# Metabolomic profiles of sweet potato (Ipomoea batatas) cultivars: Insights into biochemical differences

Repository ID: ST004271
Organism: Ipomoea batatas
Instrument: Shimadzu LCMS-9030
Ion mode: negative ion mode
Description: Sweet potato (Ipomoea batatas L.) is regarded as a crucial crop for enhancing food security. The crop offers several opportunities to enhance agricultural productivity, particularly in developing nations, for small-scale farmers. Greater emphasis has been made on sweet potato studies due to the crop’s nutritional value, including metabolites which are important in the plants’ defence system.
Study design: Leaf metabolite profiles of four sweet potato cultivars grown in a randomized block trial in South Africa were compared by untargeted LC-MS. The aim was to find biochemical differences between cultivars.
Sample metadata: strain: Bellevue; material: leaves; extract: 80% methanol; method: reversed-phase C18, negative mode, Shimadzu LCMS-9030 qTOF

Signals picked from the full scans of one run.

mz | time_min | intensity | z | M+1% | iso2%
337.2058 | 7.81 | 1.6e3 | - | - | -
355.1588 | 7.81 | 1.6e3 | - | - | -
445.3452 | 7.81 | 2.1e3 | - | - | -
581.9226 | 7.81 | 1.2e3 | - | - | -
384.1622 | 7.81 | 9.6e2 | - | - | -
581.8114 | 7.81 | 9.1e2 | - | - | -
445.3374 | 7.81 | 1.9e3 | - | - | -
374.1327 | 7.81 | 1.7e3 | - | - | -
594.3973 | 7.81 | 1.2e3 | 1 | 57 | -
446.3274 | 7.81 | 9.1e2 | - | - | -
582.4161 | 7.82 | 1.6e3 | - | - | -
582.4702 | 7.82 | 1.1e3 | - | - | -
447.6387 | 7.82 | 2.8e3 | - | - | -
893.4944 | 7.82 | 2.1e3 | - | - | -
547.4203 | 7.82 | 1.5e3 | - | - | -
567.2103 | 7.82 | 1.1e3 | - | - | -
601.1868 | 7.82 | 1.5e3 | - | - | -
587.1709 | 7.82 | 9.6e2 | - | - | -
445.3737 | 7.83 | 1.5e3 | - | - | -
531.1781 | 7.83 | 1.3e3 | - | - | -
547.8125 | 7.83 | 9.6e2 | 3 | 55 | -
954.5204 | 7.84 | 1.7e3 | - | - | -
445.3610 | 7.84 | 1.3e3 | - | - | -
547.5253 | 7.84 | 9.3e2 | - | - | -
447.2044 | 7.84 | 2.6e3 | - | - | -
894.5014 | 7.84 | 1.2e3 | - | - | -
581.4154 | 7.84 | 1.4e3 | - | - | -
985.4832 | 7.84 | 1.1e3 | - | - | -
615.1661 | 7.84 | 1.1e3 | - | - | -
445.5644 | 7.84 | 9.8e2 | - | - | -
896.6507 | 7.85 | 1.1e3 | - | - | -
953.5165 | 7.85 | 2.6e3 | - | - | -
582.1397 | 7.85 | 1.5e3 | - | - | -
550.1828 | 7.86 | 2.0e3 | 1 | 34 | -
578.2198 | 7.86 | 1.2e3 | - | - | -
563.1732 | 7.86 | 1.3e3 | - | - | -
979.4403 | 7.86 | 1.2e3 | - | - | -
445.6674 | 7.86 | 1.1e3 | - | - | -
448.9392 | 7.86 | 1.6e3 | - | - | -
602.1867 | 7.86 | 9.2e2 | - | - | -
857.4976 | 7.87 | 1.0e3 | - | - | -
449.6909 | 7.87 | 2.0e3 | - | - | -
446.9430 | 7.87 | 1.4e3 | - | - | -
547.4323 | 7.88 | 1.9e3 | - | - | -
978.4366 | 7.88 | 1.8e3 | - | - | -
446.4327 | 7.88 | 1.1e3 | - | - | -
447.0595 | 7.88 | 9.7e2 | - | - | -
449.5671 | 7.88 | 1.6e3 | - | - | -
445.3417 | 7.88 | 1.4e3 | - | - | -
447.0738 | 7.88 | 1.4e3 | - | - | -
449.4569 | 7.88 | 1.0e3 | - | - | -
582.4122 | 7.88 | 9.7e2 | - | - | -
995.5659 | 7.89 | 2.1e3 | 1 | 51 | -
449.7151 | 7.89 | 1.9e3 | - | - | -
483.3791 | 7.89 | 1.6e3 | - | - | -
445.4132 | 7.89 | 1.2e3 | 2 | 79 | -
547.4064 | 7.89 | 1.1e3 | - | - | -
450.5904 | 7.89 | 1.0e3 | - | - | -
447.9435 | 7.89 | 3.3e3 | - | - | -
445.3305 | 7.89 | 1.9e3 | - | - | -
450.5647 | 7.89 | 1.1e3 | - | - | -
450.6438 | 7.89 | 9.4e2 | - | - | -
449.6617 | 7.89 | 2.5e3 | 1 | 33 | -
449.0557 | 7.89 | 2.4e3 | 3 | 67 | -
449.7412 | 7.89 | 1.9e3 | - | - | -
421.9008 | 7.89 | 1.6e3 | - | - | -
450.1034 | 7.89 | 1.4e3 | 1 | 30 | -
450.5391 | 7.89 | 1.2e3 | 3 | 46 | -
449.9048 | 7.89 | 1.2e3 | - | - | -
581.1291 | 7.89 | 1.1e3 | - | - | -
450.0689 | 7.90 | 1.5e3 | - | - | -
445.0461 | 7.90 | 1.2e3 | - | - | -
422.3830 | 7.90 | 1.1e3 | - | - | -
446.1058 | 7.90 | 9.2e2 | - | - | -
449.1660 | 7.90 | 3.3e3 | 1 | 42 | -
448.4872 | 7.90 | 2.3e3 | - | - | -
421.3341 | 7.90 | 1.4e3 | - | - | -
932.5381 | 7.90 | 1.2e3 | - | - | -
422.3322 | 7.90 | 1.1e3 | - | - | -
450.6170 | 7.90 | 1.1e3 | - | - | -
449.9749 | 7.91 | 1.3e3 | - | - | -
451.0538 | 7.91 | 9.8e2 | - | - | -
547.8509 | 7.91 | 9.7e2 | - | - | -
449.1939 | 7.91 | 2.3e3 | - | - | -
448.9627 | 7.91 | 1.8e3 | - | - | -
445.8380 | 7.91 | 1.4e3 | - | - | -
449.3506 | 7.91 | 1.3e3 | - | - | -
449.4885 | 7.91 | 1.2e3 | - | - | -
445.5564 | 7.91 | 1.1e3 | - | - | -
449.6311 | 7.91 | 2.2e3 | - | - | -
931.5345 | 7.91 | 2.0e3 | - | - | -
445.1321 | 7.91 | 1.8e3 | 2 | 60 | -
450.1034 | 7.91 | 1.4e3 | 3 | 52 | -
449.8309 | 7.91 | 1.3e3 | - | - | -
445.1979 | 7.91 | 1.2e3 | - | - | -
448.6455 | 7.92 | 3.5e3 | - | - | -
450.5174 | 7.92 | 1.4e3 | - | - | -
446.1906 | 7.92 | 1.3e3 | - | - | -
896.6878 | 7.92 | 1.3e3 | - | - | -
448.5656 | 7.92 | 2.9e3 | - | - | -
449.2243 | 7.92 | 2.3e3 | - | - | -
449.5434 | 7.92 | 1.4e3 | - | - | -
483.4101 | 7.92 | 1.2e3 | - | - | -
448.8227 | 7.92 | 3.3e3 | - | - | -
447.6520 | 7.92 | 2.6e3 | - | - | -
185.0219 | 7.92 | 2.3e3 | - | - | -
445.7368 | 7.92 | 1.2e3 | - | - | -
451.2563 | 7.92 | 1.1e3 | - | - | -
450.1961 | 7.93 | 9.9e2 | - | - | -
280.2365 | 7.93 | 2.9e3 | - | - | -
448.9914 | 7.93 | 2.2e3 | - | - | -
280.1516 | 7.93 | 2.2e3 | - | - | -
448.4683 | 7.93 | 1.8e3 | - | - | -
445.6025 | 7.93 | 1.5e3 | - | - | -
446.0651 | 7.93 | 1.3e3 | - | - | -
896.6589 | 7.93 | 1.1e3 | - | - | -
449.7578 | 7.93 | 1.1e3 | - | - | -
448.5133 | 7.94 | 3.6e3 | 1 | 44 | -
448.8872 | 7.94 | 2.3e3 | - | - | -
448.9145 | 7.94 | 2.0e3 | - | - | -
450.0045 | 7.94 | 1.4e3 | - | - | -
421.7276 | 7.94 | 1.3e3 | - | - | -
445.5680 | 7.94 | 1.2e3 | - | - | -
451.0212 | 7.94 | 9.9e2 | - | - | -
447.0008 | 7.94 | 9.7e2 | - | - | -
449.1195 | 7.94 | 3.2e3 | - | - | -
422.6602 | 7.94 | 1.2e3 | - | - | -
869.6445 | 7.94 | 1.2e3 | - | - | -
445.2973 | 7.94 | 1.0e3 | - | - | -
449.8615 | 7.94 | 9.9e2 | - | - | -
449.5992 | 7.94 | 2.4e3 | 3 | 41 | -
895.6571 | 7.94 | 1.7e3 | - | - | -
421.8366 | 7.94 | 1.3e3 | - | - | -
421.7851 | 7.94 | 1.2e3 | - | - | -
449.7788 | 7.94 | 1.2e3 | - | - | -
422.0395 | 7.94 | 9.3e2 | - | - | -
421.8778 | 7.95 | 1.4e3 | - | - | -
445.5132 | 7.95 | 1.3e3 | - | - | -
450.5038 | 7.95 | 1.2e3 | - | - | -
449.8045 | 7.95 | 1.1e3 | - | - | -
895.6792 | 7.95 | 1.9e3 | - | - | -
447.1472 | 7.95 | 1.6e3 | - | - | -
447.0647 | 7.95 | 1.2e3 | - | - | -
253.2174 | 7.95 | 1.1e3 | - | - | -
422.3892 | 7.95 | 9.2e2 | - | - | -
447.4772 | 7.96 | 3.6e3 | - | - | -
449.1432 | 7.96 | 2.1e3 | - | - | -
445.8181 | 7.96 | 1.1e3 | - | - | -
445.6678 | 7.96 | 1.0e3 | - | - | -
280.1361 | 7.96 | 1.0e3 | - | - | -
509.2895 | 7.96 | 9.1e2 | - | - | -
447.1090 | 7.96 | 2.1e3 | - | - | -
450.0355 | 7.96 | 1.3e3 | - | - | -
444.5298 | 7.96 | 1.3e3 | - | - | -
448.8566 | 7.96 | 3.3e3 | - | - | -
421.4626 | 7.96 | 2.2e3 | - | - | -
450.1378 | 7.96 | 1.6e3 | - | - | -
421.4326 | 7.97 | 1.1e3 | - | - | -
446.1981 | 7.97 | 9.8e2 | - | - | -
447.1396 | 7.97 | 1.5e3 | - | - | -
422.0688 | 7.97 | 1.2e3 | - | - | -
445.1862 | 7.97 | 9.7e2 | - | - | -
445.0835 | 7.97 | 9.7e2 | - | - | -
422.6801 | 7.97 | 1.1e3 | - | - | -
479.2997 | 7.98 | 3.1e3 | - | - | -
895.6788 | 7.98 | 1.7e3 | - | - | -
445.4396 | 7.98 | 1.0e3 | - | - | -
447.2040 | 7.98 | 3.8e3 | - | - | -
422.3548 | 7.98 | 2.4e3 | - | - | -
422.1768 | 7.98 | 9.6e2 | - | - | -
421.7691 | 7.99 | 9.8e2 | - | - | -
961.6041 | 7.99 | 1.9e3 | - | - | -
280.1423 | 7.99 | 1.3e3 | - | - | -
445.3203 | 7.99 | 9.5e2 | - | - | -
450.5192 | 7.99 | 9.1e2 | - | - | -
952.4233 | 8.00 | 9.5e2 | - | - | -
447.6384 | 8.00 | 2.5e3 | - | - | -
547.4237 | 8.00 | 1.6e3 | - | - | -
913.5919 | 8.00 | 1.3e3 | - | - | -
569.1541 | 8.00 | 1.1e3 | - | - | -
837.4858 | 8.01 | 1.2e3 | - | - | -
447.0540 | 8.01 | 1.0e3 | - | - | -
445.3310 | 8.01 | 9.7e2 | - | - | -
422.3605 | 8.02 | 3.1e3 | - | - | -
422.0598 | 8.02 | 1.4e3 | - | - | -
421.6654 | 8.02 | 1.2e3 | - | - | -
445.3714 | 8.02 | 1.0e3 | - | - | -
949.5681 | 8.02 | 1.9e3 | 1 | 55 | 53
895.6792 | 8.02 | 1.8e3 | 1 | 52 | -
421.4371 | 8.02 | 9.4e2 | - | - | -
447.1761 | 8.02 | 3.3e3 | - | - | -
449.9627 | 8.02 | 1.0e3 | - | - | -
448.0196 | 8.03 | 2.0e3 | - | - | -
421.7854 | 8.03 | 1.7e3 | - | - | -
421.8402 | 8.03 | 1.3e3 | - | - | -
421.4761 | 8.03 | 1.8e3 | - | - | -
422.5993 | 8.03 | 1.3e3 | - | - | -
421.7627 | 8.03 | 1.1e3 | - | - | -
896.6473 | 8.03 | 1.0e3 | - | - | -
588.1797 | 8.04 | 1.7e3 | - | - | -
134.8945 | 8.04 | 1.4e3 | - | - | -
576.1810 | 8.04 | 1.1e3 | - | - | -
449.7573 | 8.04 | 1.0e3 | - | - | -
447.2069 | 8.04 | 3.1e3 | - | - | -
421.6871 | 8.04 | 1.1e3 | - | - | -
489.2786 | 8.04 | 9.6e2 | - | - | -
963.3821 | 8.04 | 9.5e2 | - | - | -
422.3893 | 8.04 | 1.0e3 | - | - | -
610.0920 | 8.04 | 9.2e2 | - | - | -
422.3422 | 8.05 | 2.3e3 | - | - | -
421.5183 | 8.05 | 9.3e2 | - | - | -
280.1739 | 8.05 | 3.2e3 | - | - | -
567.1547 | 8.05 | 2.5e3 | - | - | -
583.2276 | 8.06 | 3.0e3 | - | - | -
447.1720 | 8.06 | 2.7e3 | - | - | -
381.2322 | 8.06 | 1.7e3 | - | - | -
448.4437 | 8.06 | 1.4e3 | - | - | -
445.4988 | 8.06 | 1.2e3 | - | - | -
896.7010 | 8.06 | 1.0e3 | - | - | -
447.1157 | 8.06 | 1.7e3 | - | - | -
445.1429 | 8.06 | 1.1e3 | - | - | -
422.3626 | 8.07 | 2.8e3 | - | - | -
546.1783 | 8.07 | 1.8e3 | - | - | -
421.7794 | 8.07 | 1.5e3 | - | - | -
447.0453 | 8.07 | 1.3e3 | - | - | -
568.1509 | 8.07 | 2.9e3 | - | - | -
530.1755 | 8.07 | 3.7e3 | - | - | -
895.6792 | 8.07 | 1.6e3 | - | - | -
445.4642 | 8.08 | 1.2e3 | - | - | -
421.9152 | 8.08 | 1.2e3 | - | - | -
421.5515 | 8.08 | 1.0e3 | - | - | -
755.4532 | 8.08 | 9.4e2 | - | - | -
449.7421 | 8.08 | 1.6e3 | - | - | -
462.2720 | 8.08 | 1.3e3 | - | - | -
572.1183 | 8.08 | 9.4e2 | - | - | -
871.5042 | 8.09 | 3.2e3 | - | - | -
449.3913 | 8.09 | 1.2e3 | - | - | -
480.2264 | 8.09 | 1.2e3 | - | - | -
481.2225 | 8.09 | 1.2e3 | 1 | 51 | -
479.2253 | 8.10 | 2.3e3 | - | - | -
303.2003 | 8.10 | 1.3e3 | - | - | -
489.2555 | 8.10 | 1.1e3 | - | - | -
422.1811 | 8.10 | 1.0e3 | - | - | -
447.1042 | 8.10 | 1.1e3 | - | - | -
421.8307 | 8.11 | 1.4e3 | - | - | -
448.0148 | 8.11 | 3.4e3 | - | - | -
448.4411 | 8.11 | 2.0e3 | - | - | -
449.3678 | 8.11 | 1.3e3 | - | - | -
421.9283 | 8.11 | 1.2e3 | - | - | -
421.4738 | 8.11 | 1.2e3 | 3 | 83 | -
421.6695 | 8.12 | 2.2e3 | - | - | -
421.7610 | 8.12 | 1.9e3 | - | - | -
504.1597 | 8.12 | 1.4e3 | - | - | -
421.4579 | 8.12 | 1.1e3 | - | - | -
422.5111 | 8.12 | 1.1e3 | - | - | -
447.7765 | 8.13 | 2.5e3 | - | - | -
421.5613 | 8.13 | 1.9e3 | - | - | -
421.6159 | 8.13 | 1.0e3 | - | - | -
540.1364 | 8.13 | 2.4e3 | 1 | 42 | -
447.5662 | 8.13 | 2.1e3 | - | - | -
447.1826 | 8.13 | 2.3e3 | - | - | -
422.4133 | 8.13 | 1.0e3 | - | - | -
447.1505 | 8.14 | 1.9e3 | - | - | -
447.0963 | 8.14 | 1.1e3 | - | - | -
421.9414 | 8.14 | 9.8e2 | - | - | -
447.9926 | 8.14 | 2.2e3 | - | - | -
421.6644 | 8.14 | 1.7e3 | - | - | -
421.1882 | 8.14 | 1.2e3 | - | - | -
422.6587 | 8.14 | 1.2e3 | - | - | -
422.1183 | 8.14 | 1.1e3 | - | - | -
422.8496 | 8.14 | 1.1e3 | - | - | -
449.7401 | 8.14 | 9.4e2 | - | - | -
422.1747 | 8.15 | 1.4e3 | - | - | -
421.5383 | 8.15 | 1.4e3 | - | - | -
447.4784 | 8.15 | 1.3e3 | - | - | -
519.1679 | 8.15 | 1.3e3 | - | - | -
447.6521 | 8.15 | 1.3e3 | - | - | -
449.3663 | 8.15 | 1.2e3 | - | - | -
542.1357 | 8.15 | 1.1e3 | - | - | -
447.7919 | 8.15 | 9.8e2 | - | - | -
421.5839 | 8.16 | 1.2e3 | - | - | -
422.0141 | 8.16 | 1.0e3 | - | - | -
448.3700 | 8.16 | 3.1e3 | - | - | -
421.9950 | 8.16 | 1.1e3 | - | - | -
422.4866 | 8.16 | 1.0e3 | 2 | 80 | -
613.2446 | 8.16 | 9.2e2 | - | - | -
422.3543 | 8.16 | 3.0e3 | - | - | -
422.5627 | 8.16 | 1.4e3 | - | - | -
422.1412 | 8.16 | 1.3e3 | - | - | -
423.0485 | 8.16 | 1.1e3 | - | - | -
421.6700 | 8.17 | 2.7e3 | - | - | -
422.6328 | 8.17 | 1.4e3 | - | - | -
422.7938 | 8.17 | 1.1e3 | - | - | -
423.0189 | 8.17 | 9.2e2 | - | - | -
422.7050 | 8.17 | 1.6e3 | - | - | -
447.4661 | 8.17 | 1.4e3 | - | - | -
421.8499 | 8.17 | 2.1e3 | - | - | -
421.7451 | 8.17 | 1.3e3 | - | - | -
421.8802 | 8.18 | 1.2e3 | - | - | -
422.5353 | 8.18 | 1.2e3 | - | - | -
422.6088 | 8.18 | 1.1e3 | - | - | -
422.4604 | 8.18 | 1.4e3 | - | - | -
659.2600 | 8.18 | 1.4e3 | - | - | -
422.7606 | 8.18 | 1.4e3 | - | - | -
448.0097 | 8.19 | 2.2e3 | - | - | -
447.2062 | 8.19 | 1.5e3 | - | - | -
421.6848 | 8.19 | 9.3e2 | - | - | -
865.4638 | 8.19 | 2.9e3 | - | - | -
404.2894 | 8.19 | 1.7e3 | - | - | -
421.8283 | 8.19 | 1.6e3 | - | - | -
422.1786 | 8.20 | 1.5e3 | - | - | -
422.5879 | 8.20 | 1.3e3 | - | - | -
422.1152 | 8.20 | 1.0e3 | - | - | -
421.7723 | 8.20 | 1.9e3 | - | - | -
866.4675 | 8.20 | 1.5e3 | - | - | -
447.1675 | 8.20 | 1.5e3 | - | - | -
422.1404 | 8.20 | 1.3e3 | - | - | -
421.9670 | 8.20 | 1.0e3 | - | - | -
421.9420 | 8.20 | 9.7e2 | - | - | -
425.2582 | 8.21 | 1.1e3 | - | - | -
422.7326 | 8.21 | 1.1e3 | - | - | -
448.2109 | 8.21 | 1.7e3 | - | - | -
447.6062 | 8.21 | 1.1e3 | - | - | -
449.5923 | 8.21 | 1.0e3 | - | - | -
421.3984 | 8.22 | 2.0e3 | - | - | -
421.7596 | 8.22 | 1.4e3 | - | - | -
421.8785 | 8.23 | 2.2e3 | - | - | -
519.2140 | 8.23 | 1.8e3 | - | - | -
422.6802 | 8.23 | 1.3e3 | - | - | -
421.7459 | 8.23 | 9.4e2 | - | - | -
448.3805 | 8.23 | 2.3e3 | - | - | -
421.5610 | 8.23 | 1.8e3 | 2 | 42 | -
505.2105 | 8.23 | 1.5e3 | - | - | -
421.5027 | 8.23 | 1.2e3 | - | - | -
422.3599 | 8.23 | 3.3e3 | - | - | -
448.2229 | 8.23 | 1.4e3 | - | - | -
421.9286 | 8.23 | 1.2e3 | - | - | -
421.5802 | 8.23 | 1.2e3 | - | - | -
421.8047 | 8.23 | 1.1e3 | - | - | -
421.7812 | 8.23 | 1.1e3 | - | - | -
490.2280 | 8.24 | 2.3e3 | - | - | -
653.3024 | 8.24 | 1.6e3 | - | - | -
447.8992 | 8.24 | 1.5e3 | - | - | -
447.4351 | 8.24 | 1.1e3 | - | - | -
421.5194 | 8.24 | 1.2e3 | - | - | -
448.4418 | 8.24 | 1.1e3 | - | - | -
280.1634 | 8.24 | 9.3e2 | - | - | -
448.4059 | 8.24 | 1.6e3 | - | - | -
447.1807 | 8.24 | 1.1e3 | - | - | -
422.0413 | 8.24 | 1.0e3 | - | - | -
421.9359 | 8.24 | 9.3e2 | - | - | -
421.8334 | 8.25 | 1.4e3 | - | - | -
621.2724 | 8.25 | 9.3e2 | - | - | -
421.4630 | 8.25 | 1.9e3 | - | - | -
447.8886 | 8.25 | 1.7e3 | - | - | -
421.6092 | 8.25 | 1.3e3 | - | - | -
447.9786 | 8.25 | 1.0e3 | - | - | -
447.6061 | 8.26 | 1.4e3 | - | - | -
575.1721 | 8.26 | 9.6e2 | - | - | -
479.1960 | 8.26 | 1.1e3 | - | - | -
421.6644 | 8.26 | 1.3e3 | - | - | -
447.7133 | 8.26 | 1.3e3 | - | - | -
447.4914 | 8.26 | 1.1e3 | - | - | -
447.6840 | 8.26 | 1.1e3 | - | - | -
448.3648 | 8.27 | 1.8e3 | - | - | -
448.1031 | 8.27 | 1.3e3 | - | - | -
423.3482 | 8.27 | 1.2e3 | - | - | -
705.4519 | 8.27 | 2.2e3 | - | - | -
557.2124 | 8.27 | 1.4e3 | - | - | -
422.0854 | 8.27 | 9.9e2 | - | - | -
421.7388 | 8.27 | 1.3e3 | - | - | -
279.1459 | 8.28 | 1.5e3 | - | - | -
447.9084 | 8.28 | 1.2e3 | - | - | -
738.5099 | 8.28 | 2.9e3 | - | - | -
447.9485 | 8.28 | 1.6e3 | - | - | -
421.8958 | 8.28 | 1.3e3 | - | - | -
421.4759 | 8.29 | 1.2e3 | - | - | -
693.4519 | 8.29 | 2.0e3 | - | - | -
421.7119 | 8.29 | 1.6e3 | - | - | -
423.6638 | 8.29 | 1.1e3 | - | - | -
421.3321 | 8.29 | 9.6e2 | - | - | -
424.3631 | 8.30 | 1.5e3 | - | - | -
423.8440 | 8.30 | 9.8e2 | - | - | -
637.2684 | 8.30 | 1.9e3 | 1 | 41 | -
423.7417 | 8.30 | 1.7e3 | - | - | -
423.4458 | 8.30 | 1.3e3 | - | - | -
423.9361 | 8.30 | 1.5e3 | - | - | -
447.6083 | 8.30 | 1.1e3 | - | - | -
421.4313 | 8.30 | 1.1e3 | - | - | -
706.4554 | 8.30 | 1.1e3 | - | - | -
578.2569 | 8.30 | 1.0e3 | - | - | -
447.4544 | 8.31 | 9.9e2 | - | - | -
669.4518 | 8.31 | 9.8e2 | - | - | -
448.2243 | 8.31 | 9.3e2 | - | - | -
867.4797 | 8.31 | 3.4e3 | - | - | -
421.7332 | 8.31 | 1.3e3 | - | - | -
447.3509 | 8.31 | 1.2e3 | - | - | -
421.9567 | 8.31 | 1.1e3 | - | - | -
739.5134 | 8.31 | 1.6e3 | - | - | -
422.3897 | 8.31 | 1.4e3 | - | - | -
